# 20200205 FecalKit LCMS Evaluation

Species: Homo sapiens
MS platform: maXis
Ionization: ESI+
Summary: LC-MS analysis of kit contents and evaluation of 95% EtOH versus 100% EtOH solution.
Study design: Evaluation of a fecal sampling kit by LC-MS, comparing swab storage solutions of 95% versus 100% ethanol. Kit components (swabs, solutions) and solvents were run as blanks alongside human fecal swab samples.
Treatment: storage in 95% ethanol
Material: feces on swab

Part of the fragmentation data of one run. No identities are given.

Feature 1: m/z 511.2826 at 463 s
	95.056 (2)
	135.090 (3)
	142.003 (66)
	142.916 (100)
	143.004 (3)
	143.921 (2)
	147.096 (4)
	149.108 (2)
	161.112 (3)
	229.027 (2)
	369.342 (13)
	457.414 (2)
	508.577 (2)
	509.247 (5)
	509.339 (3)
	509.434 (3)
	511.280 (11)

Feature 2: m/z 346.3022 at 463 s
	81.040 (5)
	86.063 (5)
	89.009 (5)
	107.058 (5)
	121.074 (5)
	123.015 (5)
	124.016 (5)
	124.069 (5)
	138.067 (11)
	166.103 (6)
	273.177 (5)
	275.122 (4)
	286.975 (4)
	289.107 (5)
	318.065 (5)
	332.235 (6)
	344.169 (4)
	346.303 (100)

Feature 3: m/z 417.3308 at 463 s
	95.059 (11)
	123.019 (6)
	125.070 (7)
	133.077 (11)
	145.081 (7)
	147.095 (18)
	154.034 (7)
	161.110 (44)
	173.111 (9)
	179.096 (7)
	185.114 (9)
	255.195 (17)
	273.210 (69)
	274.216 (14)
	415.143 (7)
	415.191 (11)
	415.353 (11)
	417.329 (100)

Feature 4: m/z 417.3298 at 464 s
	97.035 (4)
	109.074 (5)
	135.092 (4)
	147.092 (5)
	151.051 (13)
	152.057 (5)
	161.112 (19)
	165.068 (4)
	169.103 (3)
	173.111 (4)
	209.063 (3)
	255.198 (22)
	273.210 (71)
	274.211 (15)
	415.188 (7)
	415.223 (4)
	415.345 (3)
	417.329 (100)

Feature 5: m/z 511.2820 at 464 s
	80.917 (3)
	133.077 (3)
	142.003 (40)
	142.916 (100)
	144.913 (5)
	147.096 (5)
	149.111 (3)
	154.987 (8)
	159.092 (4)
	161.108 (4)
	271.254 (3)
	369.346 (7)
	370.353 (7)
	371.183 (3)
	453.233 (4)
	467.382 (3)
	509.311 (4)
	511.279 (13)

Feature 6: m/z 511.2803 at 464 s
	142.003 (49)
	142.916 (100)
	144.919 (3)
	147.095 (5)
	149.106 (3)
	160.928 (3)
	161.109 (3)
	163.130 (4)
	211.077 (3)
	229.183 (3)
	240.252 (2)
	369.349 (10)
	370.354 (3)
	471.121 (2)
	490.320 (2)
	508.557 (3)
	509.309 (4)
	511.274 (8)

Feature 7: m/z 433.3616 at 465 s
	111.092 (2)
	123.055 (3)
	151.053 (100)
	152.057 (11)
	177.072 (2)
	191.089 (23)
	192.092 (2)
	205.104 (8)
	415.353 (5)
	416.350 (3)
	431.244 (7)
	431.345 (4)

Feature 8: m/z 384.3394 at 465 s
	80.024 (8)
	95.056 (44)
	96.059 (8)
	97.074 (11)
	118.061 (100)
	121.078 (12)
	135.090 (16)
	147.093 (11)
	165.147 (8)
	227.164 (11)
	231.161 (11)
	267.256 (9)
	289.277 (25)
	290.278 (13)
	338.336 (19)
	367.328 (15)
	368.338 (9)
	384.345 (39)

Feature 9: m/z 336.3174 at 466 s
	81.038 (5)
	83.057 (4)
	93.038 (5)
	97.071 (5)
	126.107 (4)
	134.013 (4)
	135.093 (4)
	142.095 (10)
	151.125 (6)
	198.172 (6)
	263.219 (4)
	277.143 (6)
	281.045 (5)
	300.858 (4)
	321.302 (7)
	334.216 (4)
	334.296 (14)
	336.315 (100)

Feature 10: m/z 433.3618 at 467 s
	151.053 (100)
	152.056 (11)
	177.071 (4)
	191.088 (16)
	205.103 (4)
	415.354 (5)
	431.245 (3)

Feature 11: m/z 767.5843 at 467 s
	133.079 (6)
	161.110 (5)
	201.146 (6)
	215.164 (6)
	247.155 (7)
	275.188 (6)
	321.246 (5)
	339.257 (9)
	340.262 (6)
	357.270 (100)
	358.273 (24)
	359.275 (5)
	375.281 (5)
	713.557 (11)
	714.556 (7)
	731.562 (17)
	732.570 (10)
	749.579 (6)

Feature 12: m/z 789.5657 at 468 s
	81.036 (3)
	95.059 (5)
	101.042 (3)
	147.978 (3)
	306.241 (3)
	357.269 (4)
	365.000 (3)
	379.168 (4)
	397.264 (17)
	405.293 (14)
	406.303 (5)
	415.284 (4)
	419.206 (3)
	465.369 (5)
	486.247 (3)
	786.607 (4)
	787.557 (8)
	789.564 (100)

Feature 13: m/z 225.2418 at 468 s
	83.056 (10)
	85.012 (9)
	85.071 (100)
	90.947 (8)
	99.053 (13)
	99.090 (16)
	99.106 (14)
	127.124 (12)
	131.923 (9)
	137.937 (14)
	138.944 (9)
	141.138 (10)
	156.956 (10)
	161.106 (10)
	182.943 (27)
	194.113 (13)
	203.124 (18)
	221.134 (11)

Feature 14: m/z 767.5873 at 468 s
	135.092 (4)
	187.129 (6)
	215.163 (5)
	221.138 (5)
	261.172 (7)
	275.185 (5)
	339.256 (9)
	340.259 (4)
	357.270 (100)
	358.275 (21)
	375.285 (8)
	488.271 (4)
	713.548 (11)
	714.543 (4)
	731.566 (12)
	732.564 (8)
	749.582 (7)
	750.567 (4)

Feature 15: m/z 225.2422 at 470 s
	83.020 (8)
	83.059 (13)
	85.071 (100)
	97.055 (11)
	97.075 (9)
	99.086 (20)
	113.110 (19)
	124.095 (11)
	137.944 (11)
	141.907 (13)
	155.160 (9)
	159.926 (11)
	167.159 (8)
	182.945 (27)
	183.946 (9)
	199.867 (9)
	200.952 (13)
	208.035 (9)

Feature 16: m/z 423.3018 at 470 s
	83.055 (2)
	90.948 (1)
	97.071 (3)
	98.956 (2)
	109.075 (3)
	121.075 (2)
	133.077 (2)
	135.091 (2)
	154.989 (5)
	161.113 (2)
	183.023 (12)
	184.028 (2)
	303.253 (1)
	351.266 (1)
	388.242 (1)
	407.351 (2)
	421.317 (2)
	423.303 (100)

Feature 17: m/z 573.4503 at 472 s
	119.061 (23)
	161.110 (36)
	164.899 (89)
	265.201 (23)
	269.137 (21)
	277.201 (21)
	279.222 (83)
	345.263 (21)
	401.333 (21)
	457.362 (26)
	459.353 (25)
	554.426 (25)
	555.433 (36)
	556.444 (45)
	557.453 (100)
	559.466 (26)
	571.432 (54)
	573.453 (80)

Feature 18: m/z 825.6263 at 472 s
	157.079 (10)
	378.220 (8)
	397.304 (100)
	398.306 (30)
	415.326 (8)
	487.300 (10)
	537.396 (9)
	646.612 (9)
	753.585 (9)
	771.588 (9)
	773.614 (9)
	789.605 (12)
	790.580 (9)
	791.625 (13)
	807.623 (13)
	822.573 (10)
	823.544 (11)
	823.611 (13)

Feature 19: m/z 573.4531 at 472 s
	109.071 (22)
	121.074 (18)
	159.095 (18)
	161.114 (21)
	164.900 (36)
	196.123 (19)
	279.221 (80)
	280.224 (19)
	389.330 (28)
	461.362 (20)
	555.443 (72)
	556.451 (40)
	557.455 (100)
	558.461 (28)
	570.416 (21)
	571.294 (24)
	571.431 (62)
	573.446 (73)

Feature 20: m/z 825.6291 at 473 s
	119.059 (9)
	159.099 (7)
	215.164 (6)
	239.076 (6)
	357.273 (27)
	361.273 (8)
	397.303 (100)
	398.305 (39)
	413.301 (12)
	415.313 (12)
	753.587 (14)
	771.595 (6)
	772.594 (7)
	773.583 (7)
	789.605 (33)
	790.598 (9)
	807.617 (6)
	823.577 (9)

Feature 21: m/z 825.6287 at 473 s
	145.076 (13)
	199.129 (9)
	290.209 (7)
	339.281 (8)
	357.275 (11)
	379.295 (8)
	397.304 (100)
	398.305 (49)
	399.308 (13)
	753.591 (10)
	754.582 (8)
	771.601 (17)
	772.600 (18)
	789.608 (35)
	790.613 (21)
	791.603 (8)
	807.608 (13)
	808.616 (10)

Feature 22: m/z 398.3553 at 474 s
	85.035 (9)
	86.066 (85)
	118.024 (5)
	132.078 (100)
	133.081 (10)
	137.031 (6)
	163.121 (6)
	315.233 (6)
	323.263 (55)
	324.266 (6)
	333.811 (6)
	341.273 (8)
	352.355 (12)
	353.352 (9)
	359.288 (15)
	381.349 (6)
	396.449 (6)
	398.356 (29)

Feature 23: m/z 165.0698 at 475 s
	83.028 (2)
	95.019 (3)
	99.891 (2)
	109.073 (9)
	122.045 (3)
	124.062 (16)
	125.045 (2)
	137.073 (23)
	139.171 (2)
	147.055 (4)
	148.066 (2)
	165.071 (100)

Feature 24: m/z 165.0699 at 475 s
	80.915 (2)
	109.075 (2)
	119.059 (4)
	121.049 (2)
	122.047 (1)
	123.044 (2)
	124.064 (5)
	125.045 (3)
	127.028 (2)
	133.957 (2)
	137.070 (11)
	145.831 (2)
	148.055 (2)
	165.070 (100)

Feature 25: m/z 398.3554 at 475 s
	83.055 (7)
	86.067 (73)
	123.022 (11)
	132.079 (100)
	133.085 (9)
	181.066 (8)
	197.054 (6)
	267.110 (8)
	312.297 (9)
	323.250 (6)
	340.285 (7)
	341.275 (8)
	352.345 (12)
	359.287 (15)
	378.319 (9)
	378.382 (6)
	386.995 (6)
	398.356 (31)

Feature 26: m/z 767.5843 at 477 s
	161.111 (5)
	163.129 (5)
	189.143 (5)
	215.160 (6)
	221.137 (4)
	275.193 (7)
	339.255 (7)
	357.269 (100)
	358.273 (27)
	359.274 (5)
	375.277 (7)
	464.282 (4)
	488.270 (5)
	713.550 (8)
	731.578 (14)
	732.561 (9)
	749.576 (9)
	767.587 (20)

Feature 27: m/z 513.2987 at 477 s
	81.039 (5)
	142.004 (100)
	142.916 (82)
	144.913 (5)
	147.093 (7)
	181.066 (6)
	187.110 (5)
	237.108 (5)
	240.255 (6)
	252.076 (5)
	309.152 (6)
	369.335 (10)
	370.350 (14)
	375.210 (7)
	381.181 (7)
	453.234 (6)
	511.266 (9)
	513.292 (26)

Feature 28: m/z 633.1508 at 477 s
	99.050 (2)
	123.985 (2)
	149.024 (3)
	222.862 (3)
	223.048 (2)
	282.038 (2)
	283.037 (3)
	299.068 (3)
	355.062 (7)
	358.065 (7)
	373.081 (3)
	374.110 (2)
	386.255 (2)
	421.194 (2)
	631.331 (4)
	631.405 (3)
	631.485 (6)
	633.146 (100)

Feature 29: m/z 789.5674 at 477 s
	147.980 (3)
	187.134 (3)
	189.108 (2)
	233.101 (2)
	237.053 (2)
	269.120 (2)
	283.111 (2)
	315.222 (2)
	340.828 (2)
	357.266 (2)
	397.265 (13)
	398.265 (6)
	415.276 (18)
	416.282 (6)
	459.286 (2)
	471.221 (2)
	787.549 (2)
	789.570 (100)

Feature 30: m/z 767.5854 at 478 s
	135.093 (2)
	161.108 (3)
	195.119 (3)
	215.163 (4)
	247.155 (4)
	275.186 (3)
	339.259 (7)
	357.270 (100)
	358.275 (30)
	359.279 (3)
	375.280 (6)
	713.549 (5)
	714.557 (5)
	731.563 (12)
	732.569 (7)
	749.575 (15)
	750.581 (8)
	767.586 (14)

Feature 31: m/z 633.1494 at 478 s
	207.014 (3)
	208.010 (2)
	223.045 (2)
	224.045 (2)
	225.046 (2)
	284.996 (3)
	311.139 (1)
	355.062 (2)
	356.061 (1)
	357.066 (2)
	372.098 (3)
	373.091 (5)
	374.092 (2)
	447.105 (2)
	463.076 (2)
	631.462 (3)
	631.483 (3)
	633.150 (100)

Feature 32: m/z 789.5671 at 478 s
	243.202 (1)
	343.164 (1)
	357.276 (2)
	358.274 (2)
	397.264 (11)
	398.265 (6)
	399.275 (2)
	405.347 (1)
	409.326 (3)
	411.405 (1)
	413.300 (1)
	415.274 (15)
	416.276 (5)
	417.284 (1)
	433.286 (2)
	786.534 (1)
	787.575 (1)
	789.567 (100)

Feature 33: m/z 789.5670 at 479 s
	397.263 (12)
	398.268 (3)
	403.278 (1)
	404.271 (1)
	405.323 (1)
	409.320 (1)
	415.274 (16)
	416.279 (5)
	433.289 (1)
	786.537 (1)
	787.513 (1)
	787.601 (1)
	789.567 (100)

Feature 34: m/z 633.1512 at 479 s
	164.902 (2)
	211.081 (2)
	223.046 (4)
	283.038 (2)
	299.072 (2)
	333.205 (2)
	357.059 (4)
	358.064 (2)
	371.099 (3)
	372.093 (6)
	373.098 (5)
	374.099 (2)
	446.110 (2)
	630.480 (4)
	631.301 (3)
	631.455 (3)
	631.488 (5)
	633.151 (100)

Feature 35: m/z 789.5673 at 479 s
	357.271 (1)
	397.263 (10)
	398.270 (2)
	409.322 (1)
	415.275 (12)
	416.279 (4)
	433.288 (1)
	787.550 (1)
	789.567 (100)

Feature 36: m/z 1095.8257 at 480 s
	419.246 (22)
	420.251 (6)
	437.258 (18)
	438.261 (5)
	811.549 (100)
	812.553 (55)
	813.556 (13)
	814.563 (3)

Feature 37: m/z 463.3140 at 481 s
	121.038 (3)
	170.067 (2)
	195.989 (2)
	205.045 (2)
	229.183 (2)
	256.125 (2)
	262.949 (2)
	283.106 (2)
	297.075 (2)
	298.072 (2)
	300.787 (2)
	305.179 (2)
	307.180 (2)
	328.162 (3)
	424.360 (2)
	461.218 (2)
	461.319 (4)
	463.315 (100)

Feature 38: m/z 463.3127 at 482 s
	112.048 (12)
	125.995 (24)
	135.091 (13)
	137.033 (12)
	137.069 (14)
	153.026 (15)
	165.953 (12)
	170.982 (13)
	189.138 (13)
	240.074 (14)
	251.109 (14)
	295.109 (16)
	337.153 (13)
	418.424 (12)
	460.396 (13)
	461.311 (12)
	461.362 (15)
	463.313 (100)

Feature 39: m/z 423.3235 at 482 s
	81.039 (11)
	98.957 (18)
	111.090 (13)
	123.016 (11)
	123.094 (14)
	135.090 (14)
	149.078 (10)
	149.114 (13)
	154.989 (48)
	159.094 (11)
	162.079 (8)
	183.022 (100)
	201.049 (11)
	205.105 (8)
	389.203 (8)
	421.199 (8)
	421.252 (10)
	421.339 (9)

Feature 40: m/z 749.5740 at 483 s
	119.059 (5)
	147.096 (5)
	161.112 (8)
	181.105 (9)
	195.119 (5)
	201.148 (6)
	215.167 (7)
	247.152 (5)
	255.196 (6)
	275.185 (5)
	357.270 (100)
	358.276 (20)
	359.285 (6)
	464.282 (13)
	466.289 (5)
	694.584 (12)
	713.547 (20)
	714.560 (6)

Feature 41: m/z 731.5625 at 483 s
	135.092 (9)
	195.118 (9)
	215.164 (8)
	255.199 (7)
	261.170 (9)
	275.187 (7)
	339.258 (8)
	357.269 (100)
	358.272 (27)
	414.293 (10)
	668.562 (15)
	669.563 (10)
	713.553 (18)
	714.552 (10)
	728.586 (24)
	729.504 (8)
	729.576 (15)
	729.630 (8)

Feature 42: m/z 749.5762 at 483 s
	135.095 (5)
	159.094 (6)
	161.112 (3)
	201.145 (10)
	215.166 (5)
	217.177 (4)
	247.151 (4)
	339.262 (7)
	357.271 (100)
	358.275 (14)
	359.278 (6)
	375.281 (8)
	464.279 (9)
	465.283 (4)
	676.570 (9)
	694.577 (11)
	713.552 (13)
	714.561 (6)

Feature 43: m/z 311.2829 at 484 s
	85.073 (57)
	97.037 (100)
	97.072 (47)
	107.055 (29)
	114.065 (43)
	123.020 (39)
	125.074 (35)
	139.090 (32)
	143.081 (56)
	149.106 (35)
	153.063 (31)
	153.102 (35)
	165.145 (36)
	237.097 (39)
	275.262 (50)
	276.263 (34)
	293.267 (56)
	294.274 (30)

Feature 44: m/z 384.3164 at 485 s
	99.089 (6)
	101.033 (8)
	135.095 (6)
	137.071 (8)
	147.092 (6)
	165.145 (6)
	169.104 (6)
	181.105 (7)
	199.129 (6)
	209.113 (7)
	237.095 (6)
	243.056 (9)
	246.141 (7)
	255.110 (10)
	279.152 (6)
	338.329 (9)
	357.857 (6)
	384.317 (100)

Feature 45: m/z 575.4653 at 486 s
	81.039 (12)
	95.055 (11)
	259.231 (10)
	265.200 (10)
	279.220 (12)
	403.350 (17)
	457.363 (9)
	461.367 (13)
	475.377 (17)
	539.445 (17)
	555.438 (28)
	556.444 (10)
	557.457 (100)
	558.463 (36)
	559.467 (24)
	560.484 (12)
	573.447 (29)
	575.471 (52)

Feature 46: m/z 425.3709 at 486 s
	81.039 (52)
	95.056 (23)
	98.955 (19)
	121.077 (35)
	138.044 (16)
	149.110 (17)
	154.988 (55)
	179.054 (16)
	179.086 (15)
	183.024 (100)
	215.163 (26)
	229.175 (16)
	234.179 (16)
	273.211 (16)
	407.370 (39)
	423.183 (23)
	423.358 (29)
	425.372 (94)

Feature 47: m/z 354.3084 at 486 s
	76.969 (10)
	88.084 (9)
	93.045 (9)
	101.014 (9)
	105.028 (9)
	111.091 (11)
	113.049 (17)
	114.012 (10)
	124.992 (8)
	296.963 (8)
	297.160 (10)
	312.298 (9)
	313.283 (30)
	331.293 (100)
	332.314 (10)
	333.289 (15)
	352.346 (29)
	354.310 (31)

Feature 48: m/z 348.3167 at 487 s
	80.918 (4)
	81.039 (3)
	84.999 (2)
	87.068 (3)
	123.015 (4)
	165.156 (3)
	166.098 (3)
	171.152 (3)
	184.962 (3)
	196.980 (2)
	205.076 (4)
	218.044 (3)
	225.120 (4)
	274.983 (4)
	276.262 (3)
	281.129 (3)
	346.152 (4)
	348.319 (100)

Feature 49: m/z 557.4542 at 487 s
	95.056 (8)
	97.075 (9)
	119.060 (9)
	131.058 (11)
	141.071 (14)
	145.078 (10)
	175.128 (9)
	191.164 (9)
	235.155 (8)
	279.225 (11)
	303.211 (10)
	430.358 (10)
	488.383 (8)
	539.450 (18)
	554.375 (15)
	555.276 (11)
	555.430 (16)
	557.460 (100)

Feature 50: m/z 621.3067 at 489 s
	227.909 (7)
	228.894 (4)
	267.928 (4)
	269.922 (8)
	289.932 (6)
	331.940 (6)
	413.970 (6)
	455.982 (5)
	460.217 (6)
	461.228 (6)
	475.989 (6)
	477.983 (5)
	540.003 (13)
	558.014 (7)
	561.284 (16)
	562.294 (5)
	619.481 (4)
	621.308 (100)

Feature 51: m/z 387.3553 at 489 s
	81.041 (21)
	83.055 (24)
	109.072 (14)
	129.025 (13)
	130.058 (15)
	133.076 (15)
	159.095 (20)
	193.173 (14)
	203.159 (18)
	219.192 (18)
	261.259 (20)
	269.188 (15)
	362.166 (15)
	369.340 (43)
	385.181 (21)
	385.198 (26)
	385.229 (16)
	387.354 (100)

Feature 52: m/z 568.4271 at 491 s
	119.058 (7)
	133.078 (16)
	135.093 (6)
	143.061 (6)
	145.078 (14)
	147.094 (9)
	157.080 (11)
	158.088 (6)
	159.093 (10)
	171.095 (10)
	183.098 (8)
	195.099 (7)
	209.117 (9)
	223.131 (6)
	235.133 (7)
	338.251 (7)
	476.359 (35)
	568.427 (100)

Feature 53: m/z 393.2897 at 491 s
	121.005 (4)
	144.999 (4)
	149.001 (100)
	150.003 (9)
	159.095 (7)
	165.057 (4)
	167.012 (15)
	181.064 (4)
	191.157 (5)
	228.995 (6)
	261.147 (6)
	279.049 (5)
	279.183 (4)
	303.175 (4)
	331.133 (4)
	333.193 (7)
	351.252 (4)
	393.291 (75)

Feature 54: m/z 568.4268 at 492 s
	119.059 (16)
	133.077 (9)
	143.061 (14)
	145.078 (17)
	147.094 (10)
	157.080 (10)
	159.094 (10)
	169.081 (8)
	171.095 (12)
	173.113 (11)
	183.097 (9)
	185.113 (9)
	197.113 (11)
	209.116 (8)
	338.254 (16)
	476.359 (27)
	477.367 (12)
	568.427 (100)

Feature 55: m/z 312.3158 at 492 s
	88.045 (4)
	97.031 (3)
	97.073 (3)
	114.063 (4)
	123.018 (13)
	133.079 (3)
	154.117 (3)
	157.063 (3)
	177.143 (3)
	181.074 (3)
	209.182 (3)
	239.075 (3)
	256.262 (4)
	271.252 (3)
	275.264 (4)
	293.270 (4)
	310.299 (18)
	312.315 (100)

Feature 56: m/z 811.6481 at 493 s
	119.061 (10)
	149.109 (13)
	189.117 (10)
	201.145 (23)
	203.164 (11)
	215.165 (23)
	243.196 (10)
	275.185 (11)
	357.270 (90)
	358.272 (28)
	401.337 (100)
	402.340 (24)
	403.340 (9)
	757.617 (21)
	758.617 (15)
	775.630 (22)
	793.645 (47)
	794.639 (18)

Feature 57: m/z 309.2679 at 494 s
	81.038 (40)
	83.057 (24)
	95.056 (37)
	97.069 (37)
	111.090 (23)
	119.059 (29)
	121.074 (21)
	123.093 (32)
	125.110 (28)
	133.077 (62)
	153.104 (19)
	161.109 (33)
	175.128 (27)
	179.152 (22)
	245.210 (91)
	246.217 (21)
	263.222 (100)
	309.266 (28)

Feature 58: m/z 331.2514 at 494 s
	90.949 (5)
	181.062 (4)
	197.096 (7)
	205.093 (4)
	207.104 (6)
	213.092 (6)
	240.251 (4)
	243.222 (6)
	267.160 (4)
	291.125 (5)
	296.060 (5)
	301.065 (5)
	312.174 (5)
	322.684 (6)
	329.110 (4)
	329.143 (11)
	329.197 (6)
	331.249 (100)

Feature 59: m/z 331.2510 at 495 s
	91.023 (2)
	97.070 (3)
	121.039 (2)
	124.996 (2)
	176.940 (4)
	183.039 (3)
	190.970 (2)
	197.060 (3)
	209.114 (2)
	269.276 (2)
	283.263 (2)
	285.143 (3)
	295.177 (3)
	312.276 (4)
	329.100 (3)
	329.147 (10)
	329.232 (2)
	331.250 (100)

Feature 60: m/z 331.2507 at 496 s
	80.916 (9)
	91.023 (17)
	119.063 (13)
	137.032 (12)
	181.064 (11)
	183.045 (9)
	196.152 (8)
	203.098 (10)
	215.085 (8)
	243.103 (7)
	250.157 (7)
	254.839 (10)
	270.068 (7)
	272.863 (7)
	283.138 (8)
	329.149 (26)
	329.201 (12)
	331.250 (100)
